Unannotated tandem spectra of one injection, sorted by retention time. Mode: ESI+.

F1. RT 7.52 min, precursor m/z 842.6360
ABUNDANT (above 40% of base peak): [184.074]
LESS ABUNDANT (10-40%): [86.097 784.586]
LOW ABUNDANCE (below 10%): [60.082 104.107 125.000 185.077 785.590 810.602 811.608]

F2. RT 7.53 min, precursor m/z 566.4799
ABUNDANT (above 40% of base peak): [280.264]
LESS ABUNDANT (10-40%): [281.267 490.463]
LOW ABUNDANCE (below 10%): [69.071 81.071 90.056 95.086 98.061 262.253 491.465]

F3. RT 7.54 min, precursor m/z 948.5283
ABUNDANT (above 40% of base peak): [184.074]
LESS ABUNDANT (10-40%): [86.097 125.000 948.521]
LOW ABUNDANCE (below 10%): [71.074 98.985 104.108 146.982 185.078]

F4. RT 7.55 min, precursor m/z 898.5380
ABUNDANT (above 40% of base peak): [184.074]
LESS ABUNDANT (10-40%): [86.097 125.000 898.544]
LOW ABUNDANCE (below 10%): [185.077 784.578]

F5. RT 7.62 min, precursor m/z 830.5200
ABUNDANT (above 40% of base peak): [184.074]
LESS ABUNDANT (10-40%): [86.097 125.000 830.525]
LOW ABUNDANCE (below 10%): [60.082 71.074 104.108 185.077]

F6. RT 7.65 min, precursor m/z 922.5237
ABUNDANT (above 40% of base peak): [184.074]
LESS ABUNDANT (10-40%): [86.097 125.000 922.526]
LOW ABUNDANCE (below 10%): [71.074 98.985 104.108 185.077]

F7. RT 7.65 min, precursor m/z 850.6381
ABUNDANT (above 40% of base peak): [184.074]
LESS ABUNDANT (10-40%): [86.097 792.592]
LOW ABUNDANCE (below 10%): [60.082 71.074 104.107 125.000 146.982 185.077 793.594]

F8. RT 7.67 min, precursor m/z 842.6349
ABUNDANT (above 40% of base peak): [184.074]
LESS ABUNDANT (10-40%): [86.097 784.586]
LOW ABUNDANCE (below 10%): [60.082 104.107 125.000 185.077 785.592 810.605]

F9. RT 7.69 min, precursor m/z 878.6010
ABUNDANT (above 40% of base peak): [184.074]
LESS ABUNDANT (10-40%): [86.097 125.000]
LOW ABUNDANCE (below 10%): [71.074 104.108 146.982 185.077 198.089 806.573 878.600]

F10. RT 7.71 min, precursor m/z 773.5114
ABUNDANT (above 40% of base peak): [184.074]
LESS ABUNDANT (10-40%): [86.097 125.000]
LOW ABUNDANCE (below 10%): [59.061 60.082 71.074 104.108 185.077 198.090 773.505]

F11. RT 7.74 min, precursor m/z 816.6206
ABUNDANT (above 40% of base peak): [184.074]
LESS ABUNDANT (10-40%): [86.097 758.570]
LOW ABUNDANCE (below 10%): [60.082 104.108 125.000 185.077 759.573]

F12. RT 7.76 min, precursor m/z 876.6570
ABUNDANT (above 40% of base peak): [184.074]
LESS ABUNDANT (10-40%): [86.097 125.000 818.608]
LOW ABUNDANCE (below 10%): [71.074 104.108 146.982 185.077 807.572 819.610]

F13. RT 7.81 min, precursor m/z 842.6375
ABUNDANT (above 40% of base peak): [184.074]
LESS ABUNDANT (10-40%): [86.097 784.586]
LOW ABUNDANCE (below 10%): [60.082 104.108 125.000 185.077 785.589 810.603]

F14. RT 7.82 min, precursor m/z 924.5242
ABUNDANT (above 40% of base peak): [184.074]
LESS ABUNDANT (10-40%): [86.097 125.000 924.524]
LOW ABUNDANCE (below 10%): [71.074 91.929 98.985 185.077]

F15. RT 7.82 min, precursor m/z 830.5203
ABUNDANT (above 40% of base peak): [184.074]
LESS ABUNDANT (10-40%): [86.097 125.000]
LOW ABUNDANCE (below 10%): [60.082 71.074 104.108 146.982 185.077 647.501 771.493]

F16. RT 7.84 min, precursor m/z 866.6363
ABUNDANT (above 40% of base peak): [184.074]
LESS ABUNDANT (10-40%): [86.097 808.585]
LOW ABUNDANCE (below 10%): [60.082 71.074 104.108 125.000 185.077 809.589]

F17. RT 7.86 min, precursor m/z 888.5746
ABUNDANT (above 40% of base peak): [184.074]
LESS ABUNDANT (10-40%): [86.097 125.000 830.523]
LOW ABUNDANCE (below 10%): [71.074 104.107 146.982 185.077 806.564 831.529]

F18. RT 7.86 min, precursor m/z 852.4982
ABUNDANT (above 40% of base peak): [184.074]
LESS ABUNDANT (10-40%): [86.097 125.000 146.982 597.486 852.498]
LOW ABUNDANCE (below 10%): [60.082 81.071 185.077 793.429]

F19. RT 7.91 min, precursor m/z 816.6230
ABUNDANT (above 40% of base peak): [184.074]
LESS ABUNDANT (10-40%): [86.097 758.570]
LOW ABUNDANCE (below 10%): [60.082 104.108 125.000 185.077 759.574]

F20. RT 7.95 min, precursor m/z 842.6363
ABUNDANT (above 40% of base peak): [184.074]
LESS ABUNDANT (10-40%): [86.097 784.586]
LOW ABUNDANCE (below 10%): [60.082 71.074 104.107 125.000 185.077 785.589 809.587]

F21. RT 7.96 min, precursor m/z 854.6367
ABUNDANT (above 40% of base peak): [184.074]
LESS ABUNDANT (10-40%): [86.097 796.585]
LOW ABUNDANCE (below 10%): [60.082 71.074 125.000 146.982 185.077 597.487 797.589]

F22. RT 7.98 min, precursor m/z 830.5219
ABUNDANT (above 40% of base peak): [184.074]
LESS ABUNDANT (10-40%): [86.097 125.000 830.523]
LOW ABUNDANCE (below 10%): [60.082 71.074 104.107 185.077 772.586 773.591]

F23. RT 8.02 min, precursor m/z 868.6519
ABUNDANT (above 40% of base peak): [184.074]
LESS ABUNDANT (10-40%): [86.097 810.602]
LOW ABUNDANCE (below 10%): [104.108 125.000 185.077 811.605]

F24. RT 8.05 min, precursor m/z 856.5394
ABUNDANT (above 40% of base peak): [184.074]
LESS ABUNDANT (10-40%): [86.097 125.000]
LOW ABUNDANCE (below 10%): [60.082 71.074 104.108 185.077 856.536]

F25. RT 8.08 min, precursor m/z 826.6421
ABUNDANT (above 40% of base peak): [184.074]
LESS ABUNDANT (10-40%): [86.097 768.591]
LOW ABUNDANCE (below 10%): [60.082 104.108 125.000 185.077 769.594]

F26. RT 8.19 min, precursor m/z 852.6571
ABUNDANT (above 40% of base peak): [184.074]
LESS ABUNDANT (10-40%): [86.097 794.607]
LOW ABUNDANCE (below 10%): [60.082 71.074 104.108 125.000 185.077 795.610]

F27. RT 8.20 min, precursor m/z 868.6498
ABUNDANT (above 40% of base peak): [184.074]
LESS ABUNDANT (10-40%): [86.097 125.000 810.602]
LOW ABUNDANCE (below 10%): [71.074 104.108 185.077 811.604 836.613]

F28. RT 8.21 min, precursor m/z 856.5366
ABUNDANT (above 40% of base peak): [184.074]
LESS ABUNDANT (10-40%): [86.097 125.000]
LOW ABUNDANCE (below 10%): [60.082 71.074 87.100 104.108 185.077 856.534]

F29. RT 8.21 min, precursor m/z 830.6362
ABUNDANT (above 40% of base peak): [184.074]
LESS ABUNDANT (10-40%): [86.097 772.585]
LOW ABUNDANCE (below 10%): [60.082 125.000 185.077 773.589]

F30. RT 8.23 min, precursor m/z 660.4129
ABUNDANT (above 40% of base peak): [59.061 660.415]
LESS ABUNDANT (10-40%): [512.446 526.439]
LOW ABUNDANCE (below 10%): [95.086 252.234 280.265 527.444 584.399 588.461]

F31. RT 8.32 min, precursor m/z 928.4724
ABUNDANT (above 40% of base peak): [184.074]
LESS ABUNDANT (10-40%): [86.097 125.000 928.474]
LOW ABUNDANCE (below 10%): [71.074 98.985 104.108 185.077]

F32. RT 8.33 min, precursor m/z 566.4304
ABUNDANT (above 40% of base peak): [566.432]
LESS ABUNDANT (10-40%): [530.455]
LOW ABUNDANCE (below 10%): [59.061 60.045 81.071 95.087 280.265 304.227 508.476 531.459]

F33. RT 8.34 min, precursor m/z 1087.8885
ABUNDANT (above 40% of base peak): [334.251 544.450]
LESS ABUNDANT (10-40%): [545.454]
LOW ABUNDANCE (below 10%): [78.011 81.071 95.086 109.102 280.264 316.240 335.254]

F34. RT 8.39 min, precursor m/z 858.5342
ABUNDANT (above 40% of base peak): [184.074]
LESS ABUNDANT (10-40%): [86.097 125.000]
LOW ABUNDANCE (below 10%): [60.082 71.074 104.108 146.982 185.077 186.078 858.539]

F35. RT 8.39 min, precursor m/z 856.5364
ABUNDANT (above 40% of base peak): [184.074]
LESS ABUNDANT (10-40%): [86.097 125.000]
LOW ABUNDANCE (below 10%): [60.082 71.074 104.108 146.982 185.077 673.517 797.505]

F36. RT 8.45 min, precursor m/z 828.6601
ABUNDANT (above 40% of base peak): [184.074]
LESS ABUNDANT (10-40%): [86.097 770.607]
LOW ABUNDANCE (below 10%): [60.082 71.074 102.056 104.107 125.000 185.077 771.611]

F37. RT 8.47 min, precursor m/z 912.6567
ABUNDANT (above 40% of base peak): [184.074]
LESS ABUNDANT (10-40%): [86.097 854.605 855.608]
LOW ABUNDANCE (below 10%): [71.074 104.108 125.000 185.077]

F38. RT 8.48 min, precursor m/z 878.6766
ABUNDANT (above 40% of base peak): [184.074]
LESS ABUNDANT (10-40%): [86.097 146.982 820.625]
LOW ABUNDANCE (below 10%): [125.000 198.089 657.545 658.547 819.515 821.625]

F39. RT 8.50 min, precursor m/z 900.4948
ABUNDANT (above 40% of base peak): [184.074]
LESS ABUNDANT (10-40%): [86.097 520.342]
LOW ABUNDANCE (below 10%): [71.074 104.108 125.000 185.077 521.345 868.471 869.471]

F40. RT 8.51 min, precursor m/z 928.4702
ABUNDANT (above 40% of base peak): [184.074]
LESS ABUNDANT (10-40%): [86.097 125.000 928.471]
LOW ABUNDANCE (below 10%): [71.074 87.101 104.108 146.983 185.076]

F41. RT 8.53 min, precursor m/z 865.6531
ABUNDANT (above 40% of base peak): [184.074]
LESS ABUNDANT (10-40%): [86.097 125.000 605.551]
LOW ABUNDANCE (below 10%): [69.071 81.071 95.086 185.077 606.555 865.657]

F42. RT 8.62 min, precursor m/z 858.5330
ABUNDANT (above 40% of base peak): [184.074]
LESS ABUNDANT (10-40%): [86.097 125.000 858.541]
LOW ABUNDANCE (below 10%): [60.082 71.074 185.077 186.079]

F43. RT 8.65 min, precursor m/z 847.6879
ABUNDANT (above 40% of base peak): [184.074]
LESS ABUNDANT (10-40%): [86.097 125.000 760.587]
LOW ABUNDANCE (below 10%): [60.082 185.078 203.082 761.584]

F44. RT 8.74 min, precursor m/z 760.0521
ABUNDANT (above 40% of base peak): [184.074]
LESS ABUNDANT (10-40%): [86.097]
LOW ABUNDANCE (below 10%): [60.082 71.073 104.108 125.000]

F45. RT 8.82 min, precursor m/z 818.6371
ABUNDANT (above 40% of base peak): [184.074]
LESS ABUNDANT (10-40%): [86.097 760.586]
LOW ABUNDANCE (below 10%): [60.082 71.074 104.108 125.000 185.077 761.590]

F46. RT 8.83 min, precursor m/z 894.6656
ABUNDANT (above 40% of base peak): [184.074]
LESS ABUNDANT (10-40%): [86.097 836.618]
LOW ABUNDANCE (below 10%): [71.074 104.108 125.000 185.077 837.620 876.681]

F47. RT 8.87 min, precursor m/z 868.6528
ABUNDANT (above 40% of base peak): [184.074]
LESS ABUNDANT (10-40%): [86.097 810.602]
LOW ABUNDANCE (below 10%): [104.108 125.000 185.077 811.605]

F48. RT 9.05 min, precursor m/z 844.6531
ABUNDANT (above 40% of base peak): [184.074]
LESS ABUNDANT (10-40%): [86.097 786.602]
LOW ABUNDANCE (below 10%): [60.082 104.108 125.000 185.078 787.604]

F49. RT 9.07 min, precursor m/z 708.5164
ABUNDANT (above 40% of base peak): [383.141 439.204 495.267 551.330 663.455]
LESS ABUNDANT (10-40%): [327.078 496.270 552.332 607.392 664.459]

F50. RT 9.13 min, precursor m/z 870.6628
ABUNDANT (above 40% of base peak): [184.074]
LESS ABUNDANT (10-40%): [86.097 812.618]
LOW ABUNDANCE (below 10%): [104.108 125.000 185.077 186.079 813.622]

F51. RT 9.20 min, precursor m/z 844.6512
ABUNDANT (above 40% of base peak): [184.074]
LESS ABUNDANT (10-40%): [86.097 786.601]
LOW ABUNDANCE (below 10%): [60.082 104.107 125.000 185.077 787.607]

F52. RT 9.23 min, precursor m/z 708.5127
ABUNDANT (above 40% of base peak): [383.141 439.204 495.267 663.454]
LESS ABUNDANT (10-40%): [57.071 327.078 496.271 551.329 607.391 664.456]

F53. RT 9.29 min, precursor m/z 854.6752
ABUNDANT (above 40% of base peak): [184.074]
LESS ABUNDANT (10-40%): [86.097 796.622]
LOW ABUNDANCE (below 10%): [60.082 71.074 88.113 104.108 125.000 185.076 797.628]

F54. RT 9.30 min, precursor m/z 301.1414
ABUNDANT (above 40% of base peak): [301.142]
LOW ABUNDANCE (below 10%): [59.061 106.066 261.018]

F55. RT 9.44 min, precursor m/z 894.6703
ABUNDANT (above 40% of base peak): [184.074]
LESS ABUNDANT (10-40%): [86.097 836.617]
LOW ABUNDANCE (below 10%): [71.074 104.108 125.000 185.077 837.620]

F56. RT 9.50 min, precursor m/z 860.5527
ABUNDANT (above 40% of base peak): [184.074]
LESS ABUNDANT (10-40%): [86.097 125.000 860.555]
LOW ABUNDANCE (below 10%): [60.082 71.074 87.100 104.108 146.982 185.077]

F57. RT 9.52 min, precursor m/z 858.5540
ABUNDANT (above 40% of base peak): [184.074]
LESS ABUNDANT (10-40%): [86.097 125.000 858.558]
LOW ABUNDANCE (below 10%): [60.082 71.074 104.108 146.982 185.077 675.534]

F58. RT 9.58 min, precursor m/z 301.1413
ABUNDANT (above 40% of base peak): [301.142]
LOW ABUNDANCE (below 10%): [59.061 91.929 102.092 106.066]

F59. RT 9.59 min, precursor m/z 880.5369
ABUNDANT (above 40% of base peak): [184.074]
LESS ABUNDANT (10-40%): [86.097 125.000 146.982 880.534]
LOW ABUNDANCE (below 10%): [67.055 71.074 185.077 625.517 821.462]

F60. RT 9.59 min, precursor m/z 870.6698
ABUNDANT (above 40% of base peak): [184.074]
LESS ABUNDANT (10-40%): [86.097 812.618]
LOW ABUNDANCE (below 10%): [71.074 125.000 185.077 813.621]

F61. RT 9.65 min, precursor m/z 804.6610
ABUNDANT (above 40% of base peak): [184.074]
LESS ABUNDANT (10-40%): [86.097 746.607]
LOW ABUNDANCE (below 10%): [59.061 60.082 104.108 125.000 185.077 747.609]

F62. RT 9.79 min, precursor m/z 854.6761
ABUNDANT (above 40% of base peak): [184.074]
LESS ABUNDANT (10-40%): [86.097 796.623]
LOW ABUNDANCE (below 10%): [60.082 71.074 104.108 125.000 185.077 797.626]

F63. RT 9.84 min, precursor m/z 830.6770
ABUNDANT (above 40% of base peak): [184.074]
LESS ABUNDANT (10-40%): [86.097 772.623]
LOW ABUNDANCE (below 10%): [59.061 60.082 104.108 125.000 185.077 771.620 773.623]

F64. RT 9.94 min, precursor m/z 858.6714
ABUNDANT (above 40% of base peak): [184.074]
LESS ABUNDANT (10-40%): [86.097 800.617]
LOW ABUNDANCE (below 10%): [60.082 71.074 104.108 125.000 185.077 801.615]

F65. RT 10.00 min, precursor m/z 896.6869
ABUNDANT (above 40% of base peak): [184.074]
LESS ABUNDANT (10-40%): [86.097 125.000 838.634]
LOW ABUNDANCE (below 10%): [71.074 88.113 185.077 839.637]

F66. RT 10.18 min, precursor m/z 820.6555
ABUNDANT (above 40% of base peak): [184.074]
LESS ABUNDANT (10-40%): [86.097 762.602]
LOW ABUNDANCE (below 10%): [59.061 60.082 71.074 104.108 125.000 185.077 763.604]

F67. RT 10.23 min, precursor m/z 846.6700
ABUNDANT (above 40% of base peak): [184.074]
LESS ABUNDANT (10-40%): [86.097 788.617]
LOW ABUNDANCE (below 10%): [59.061 60.082 71.074 104.108 125.000 185.077 789.620]

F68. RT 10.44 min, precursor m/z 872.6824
ABUNDANT (above 40% of base peak): [184.074]
LESS ABUNDANT (10-40%): [86.097 814.633]
LOW ABUNDANCE (below 10%): [88.113 104.108 125.000 185.077 186.079 815.636]

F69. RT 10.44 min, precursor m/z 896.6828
ABUNDANT (above 40% of base peak): [184.074]
LESS ABUNDANT (10-40%): [86.097 838.633]
LOW ABUNDANCE (below 10%): [71.074 125.000 185.078 839.637]

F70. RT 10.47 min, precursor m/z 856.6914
ABUNDANT (above 40% of base peak): [184.074]
LESS ABUNDANT (10-40%): [86.097 798.638]
LOW ABUNDANCE (below 10%): [60.082 74.097 88.113 104.108 125.000 185.077 799.643]

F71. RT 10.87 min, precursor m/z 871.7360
ABUNDANT (above 40% of base peak): [184.074]
LESS ABUNDANT (10-40%): [86.097 813.685]
LOW ABUNDANCE (below 10%): [104.108 125.000 185.077 814.689]

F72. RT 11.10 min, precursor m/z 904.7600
ABUNDANT (above 40% of base peak): [184.074]
LESS ABUNDANT (10-40%): [86.097 125.000]
LOW ABUNDANCE (below 10%): [67.055 71.086 81.071 95.086 185.077 575.504 745.597]

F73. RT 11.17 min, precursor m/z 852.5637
ABUNDANT (above 40% of base peak): [184.074]
LESS ABUNDANT (10-40%): [86.097 125.000]
LOW ABUNDANCE (below 10%): [60.082 81.071 88.113 95.086 159.117 367.337 385.347]

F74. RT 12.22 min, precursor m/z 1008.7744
ABUNDANT (above 40% of base peak): [95.084 643.507 735.510]
LESS ABUNDANT (10-40%): [81.069 83.084 109.100 611.481 644.511 703.484 1008.782]

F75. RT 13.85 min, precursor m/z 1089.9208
ABUNDANT (above 40% of base peak): [721.575 1089.920]
LESS ABUNDANT (10-40%): [722.580]
LOW ABUNDANCE (below 10%): [95.086 105.065 161.133 184.075 210.758 369.352 724.423]

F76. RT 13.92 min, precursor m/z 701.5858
ABUNDANT (above 40% of base peak): [701.586]
LESS ABUNDANT (10-40%): [59.050 301.215 333.241]
LOW ABUNDANCE (below 10%): [73.029 376.682]

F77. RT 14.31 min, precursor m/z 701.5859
ABUNDANT (above 40% of base peak): [701.586]
LESS ABUNDANT (10-40%): [91.937 333.238]
LOW ABUNDANCE (below 10%): [59.050 73.029 77.909 90.977 135.117 301.214 555.413]

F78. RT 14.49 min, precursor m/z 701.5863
ABUNDANT (above 40% of base peak): [701.587]
LESS ABUNDANT (10-40%): [59.050 333.242]
LOW ABUNDANCE (below 10%): [80.949 90.977 91.929 221.278 240.938 334.245 683.171]

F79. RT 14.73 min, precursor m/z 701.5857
ABUNDANT (above 40% of base peak): [701.583]
LESS ABUNDANT (10-40%): [301.216 333.240]
LOW ABUNDANCE (below 10%): [57.070 59.050 73.029 80.949 143.017 451.929 610.390]

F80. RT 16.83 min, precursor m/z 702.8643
ABUNDANT (above 40% of base peak): [90.977 158.964 226.952]
LESS ABUNDANT (10-40%): [362.928 430.917]
LOW ABUNDANCE (below 10%): [73.030 140.908 267.906 292.207 432.087]

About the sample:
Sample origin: Homo sapiens
Material: plasma
Extract: chloroform/methanol (2:1)
Project: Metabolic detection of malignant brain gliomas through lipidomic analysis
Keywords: Malignant brain gliomas, Lipidomics
